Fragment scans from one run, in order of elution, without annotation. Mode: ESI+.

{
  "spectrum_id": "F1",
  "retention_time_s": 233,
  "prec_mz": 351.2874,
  "mz": [197.126,244.929,268.130,309.197],
  "RelativeIntensity": [6731,10000,5232,2809]
}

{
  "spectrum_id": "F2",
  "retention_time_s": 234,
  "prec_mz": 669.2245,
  "mz": [59.063,669.228],
  "RelativeIntensity": [2242,10000]
}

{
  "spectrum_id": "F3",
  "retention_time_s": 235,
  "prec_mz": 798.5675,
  "mz": [149.023,184.073,391.285,780.551,798.563],
  "RelativeIntensity": [385,2329,1497,10000,7700]
}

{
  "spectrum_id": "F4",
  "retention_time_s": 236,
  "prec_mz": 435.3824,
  "mz": [84.078,309.194,417.377,435.379],
  "RelativeIntensity": [1055,1011,2350,10000]
}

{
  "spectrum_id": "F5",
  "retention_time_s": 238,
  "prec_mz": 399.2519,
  "mz": [59.064,83.090,102.133,174.933,199.072,256.956,256.966,276.978,278.975,299.162,338.971,338.998,399.248],
  "RelativeIntensity": [166,363,402,526,1730,478,1382,662,332,2981,5430,1587,10000]
}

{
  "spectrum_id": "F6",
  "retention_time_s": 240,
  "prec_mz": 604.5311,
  "mz": [155.086,197.133,199.022,214.128,214.152,263.161,324.198,325.209,413.269,604.524],
  "RelativeIntensity": [171,843,1041,1206,1105,111,1978,495,2547,10000]
}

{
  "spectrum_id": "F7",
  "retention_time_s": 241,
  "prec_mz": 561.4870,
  "mz": [166.089,171.058,171.147,405.363,405.390,561.480],
  "RelativeIntensity": [518,175,526,540,270,10000]
}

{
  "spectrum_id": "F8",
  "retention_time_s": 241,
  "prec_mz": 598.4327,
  "mz": [405.373,447.377,470.383,499.475,527.482,545.381,545.503,581.523,598.436],
  "RelativeIntensity": [10000,663,907,467,720,2197,1465,1009,6724]
}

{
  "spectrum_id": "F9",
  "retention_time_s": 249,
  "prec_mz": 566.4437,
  "mz": [147.122,161.132,243.214,369.352,393.300,506.281,548.401,566.445],
  "RelativeIntensity": [327,313,385,10000,267,202,263,2056]
}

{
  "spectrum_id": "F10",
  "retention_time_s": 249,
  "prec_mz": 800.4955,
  "mz": [59.063,149.025,184.073,391.290,392.294,619.401,738.285,740.376,756.274,782.571,800.497],
  "RelativeIntensity": [790,251,2898,325,814,409,223,447,678,10000,8254]
}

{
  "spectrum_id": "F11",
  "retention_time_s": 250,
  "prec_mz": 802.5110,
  "mz": [59.063,74.099,184.072,185.070,237.153,740.400,758.346,784.525,784.564,784.603,802.520],
  "RelativeIntensity": [330,172,892,117,88,156,315,240,1041,560,10000]
}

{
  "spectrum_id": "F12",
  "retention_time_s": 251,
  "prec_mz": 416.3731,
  "mz": [88.115,255.196,349.314,399.228,399.347,416.376],
  "RelativeIntensity": [4177,999,390,6250,2084,10000]
}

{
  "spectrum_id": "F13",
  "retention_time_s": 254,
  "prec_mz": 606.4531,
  "mz": [104.110,132.136,184.075,588.447,589.375,606.457],
  "RelativeIntensity": [578,118,1235,250,625,10000]
}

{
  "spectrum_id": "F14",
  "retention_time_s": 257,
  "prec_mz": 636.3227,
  "mz": [532.301,563.239,589.291,619.268,619.302,636.324],
  "RelativeIntensity": [418,2151,2200,3308,10000,229]
}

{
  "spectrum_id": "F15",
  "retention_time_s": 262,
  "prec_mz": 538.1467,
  "mz": [190.999,207.032,223.064,225.044,248.991,265.019,281.052,283.049,297.079,297.094,299.064,327.982,355.073,415.042,503.081,503.115,521.120,538.153],
  "RelativeIntensity": [234,5903,9604,571,200,413,10000,285,1349,365,1317,306,239,345,380,854,3911,4072]
}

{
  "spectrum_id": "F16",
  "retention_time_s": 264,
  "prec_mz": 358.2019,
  "mz": [152.061,153.071,165.072,215.033,228.083,229.045,251.047,256.954,256.969,313.151,341.091,358.206],
  "RelativeIntensity": [488,419,218,580,256,1382,448,332,966,700,10000,1248]
}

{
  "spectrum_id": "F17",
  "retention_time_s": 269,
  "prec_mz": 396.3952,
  "mz": [59.063,267.146,379.333,396.395],
  "RelativeIntensity": [9590,778,309,10000]
}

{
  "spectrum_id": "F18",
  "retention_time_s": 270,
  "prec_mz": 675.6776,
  "mz": [184.074,185.077,186.075,321.321,338.343,615.437,616.166],
  "RelativeIntensity": [10000,3644,1481,649,4727,1616,719]
}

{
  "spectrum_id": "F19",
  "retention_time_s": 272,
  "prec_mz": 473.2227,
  "mz": [147.020,147.117,159.020,165.031,210.991,229.002,305.033,361.096,417.159,473.221],
  "RelativeIntensity": [1036,395,206,413,320,385,425,983,10000,4458]
}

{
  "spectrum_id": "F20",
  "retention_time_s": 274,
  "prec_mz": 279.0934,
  "mz": [54.987,98.975,112.924,149.022,158.016,158.996,159.035,171.037,201.048,279.092],
  "RelativeIntensity": [484,10000,347,6064,410,6470,4116,1708,7803,8569]
}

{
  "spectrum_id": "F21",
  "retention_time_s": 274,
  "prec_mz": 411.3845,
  "mz": [57.074,67.064,88.113,109.101,127.111,152.031,393.368,411.388],
  "RelativeIntensity": [283,102,117,3320,705,154,2233,10000]
}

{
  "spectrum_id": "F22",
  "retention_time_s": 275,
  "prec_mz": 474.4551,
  "mz": [147.020,148.023,148.119,165.030,228.999,305.033,306.035,361.095,362.099,362.194,417.158,418.164],
  "RelativeIntensity": [867,303,237,391,319,293,281,448,743,251,2104,10000]
}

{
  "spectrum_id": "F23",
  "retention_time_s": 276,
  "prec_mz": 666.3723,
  "mz": [335.177,433.151,453.127,509.181,565.247,621.311,666.369],
  "RelativeIntensity": [295,308,290,1158,846,10000,9922]
}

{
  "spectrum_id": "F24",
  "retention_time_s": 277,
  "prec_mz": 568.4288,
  "mz": [119.089,157.103,173.132,215.148,217.159,338.254,476.385,512.195,568.431],
  "RelativeIntensity": [447,685,1438,200,201,251,1490,618,10000]
}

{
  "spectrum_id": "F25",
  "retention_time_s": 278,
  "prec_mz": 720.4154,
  "mz": [100.114,621.314,660.287,720.417],
  "RelativeIntensity": [724,1166,100,10000]
}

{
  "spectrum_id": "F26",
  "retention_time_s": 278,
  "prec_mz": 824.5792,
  "mz": [184.071,704.296,764.368,806.564,807.363,824.573],
  "RelativeIntensity": [2113,367,208,10000,275,7202]
}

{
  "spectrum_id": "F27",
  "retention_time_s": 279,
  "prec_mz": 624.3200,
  "mz": [187.114,217.150,223.055,224.056,225.046,225.060,241.066,271.202,272.207,273.215,274.213,279.113,280.124,281.118,282.118,299.133,335.180,336.180,337.183,338.184,399.074,435.170,436.170,454.123,455.134,456.129,456.150,510.185,510.212,511.190,511.230,512.191,567.255,568.257,622.341,624.319],
  "RelativeIntensity": [85,82,213,258,64,172,56,97,161,130,109,269,138,303,98,125,96,138,310,90,66,123,178,292,292,328,119,89,59,1072,74,1818,544,1366,74,10000]
}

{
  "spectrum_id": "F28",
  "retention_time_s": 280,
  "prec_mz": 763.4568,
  "mz": [141.102,143.117,143.154,621.283,621.305,622.305,622.492,643.272,703.301,721.317,746.257,763.466],
  "RelativeIntensity": [211,2180,10000,222,997,222,1109,620,3081,477,364,3228]
}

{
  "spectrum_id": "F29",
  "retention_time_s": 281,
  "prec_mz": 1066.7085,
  "mz": [165.091,179.109,429.373,446.381,446.402,621.300,621.322,1049.672,1066.701],
  "RelativeIntensity": [2273,76,2673,94,153,75,80,3364,10000]
}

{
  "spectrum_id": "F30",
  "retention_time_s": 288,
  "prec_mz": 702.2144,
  "mz": [73.048,147.062,149.047,184.073,207.030,221.080,223.064,266.999,281.051,285.021,297.086,297.108,315.087,324.986,341.018,353.938,355.071,371.103,429.088,445.121,463.132,503.109,519.136,533.964,643.308,644.299,667.160,667.185,685.205,685.249,702.213],
  "RelativeIntensity": [312,243,178,915,603,163,1729,715,1604,123,958,126,453,148,3081,137,5430,5425,3928,3845,118,511,519,168,693,1272,212,612,239,334,10000]
}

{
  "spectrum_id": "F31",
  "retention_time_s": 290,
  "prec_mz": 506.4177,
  "mz": [88.114,165.090,429.389,446.087,471.228],
  "RelativeIntensity": [10000,696,499,508,261]
}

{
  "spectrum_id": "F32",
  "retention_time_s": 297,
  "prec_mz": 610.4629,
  "mz": [125.132,165.091,184.070,266.996,281.044,355.068,431.390,550.228,592.477,593.436,610.463],
  "RelativeIntensity": [352,2900,427,1372,528,4597,10000,554,383,2556,6841]
}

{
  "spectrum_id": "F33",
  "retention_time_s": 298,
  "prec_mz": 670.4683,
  "mz": [105.074,119.088,239.237,385.296,501.353,519.373,625.325,625.426,653.449,653.483,670.474],
  "RelativeIntensity": [363,1061,410,1042,1584,1277,663,663,2487,1508,10000]
}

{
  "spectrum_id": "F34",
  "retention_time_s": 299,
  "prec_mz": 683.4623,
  "mz": [59.063,59.085,476.464,510.196,567.237,623.307,623.344,623.436,624.504],
  "RelativeIntensity": [2445,506,479,496,2091,10000,1096,7671,2741]
}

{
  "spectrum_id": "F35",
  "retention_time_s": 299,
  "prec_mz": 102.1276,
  "mz": [58.070,60.047,60.084,72.083,74.098,84.085,102.130],
  "RelativeIntensity": [1074,9395,1686,191,635,196,10000]
}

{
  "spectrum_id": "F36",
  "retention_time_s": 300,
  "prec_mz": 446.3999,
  "mz": [95.087,125.056,137.095,139.078,152.079,165.090,165.104,206.202,290.296,308.303,308.322,418.380,428.387,429.368,429.384],
  "RelativeIntensity": [638,293,1226,617,484,4333,1345,376,669,460,919,2810,10000,2925,1355]
}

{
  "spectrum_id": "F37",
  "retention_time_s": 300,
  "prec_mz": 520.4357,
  "mz": [88.115,133.087,184.073,227.206,503.285,503.327,520.430],
  "RelativeIntensity": [2807,920,1622,1803,894,3578,10000]
}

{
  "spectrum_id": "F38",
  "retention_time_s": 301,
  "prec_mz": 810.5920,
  "mz": [184.072,669.533,669.561,698.527,750.474,750.504,752.522,790.030,792.591,810.593],
  "RelativeIntensity": [2852,214,214,305,422,226,10000,417,3818,7212]
}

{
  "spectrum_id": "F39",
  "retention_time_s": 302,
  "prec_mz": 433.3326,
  "mz": [71.091,85.103,127.147,141.161,149.024,275.171,289.174,289.188,307.186,416.252,433.328],
  "RelativeIntensity": [1840,251,1947,1295,4866,452,927,773,1274,1113,10000]
}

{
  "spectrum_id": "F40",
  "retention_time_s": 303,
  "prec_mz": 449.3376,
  "mz": [59.063,449.334],
  "RelativeIntensity": [5479,10000]
}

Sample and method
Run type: pooled QC
Method: positive ion mode
Data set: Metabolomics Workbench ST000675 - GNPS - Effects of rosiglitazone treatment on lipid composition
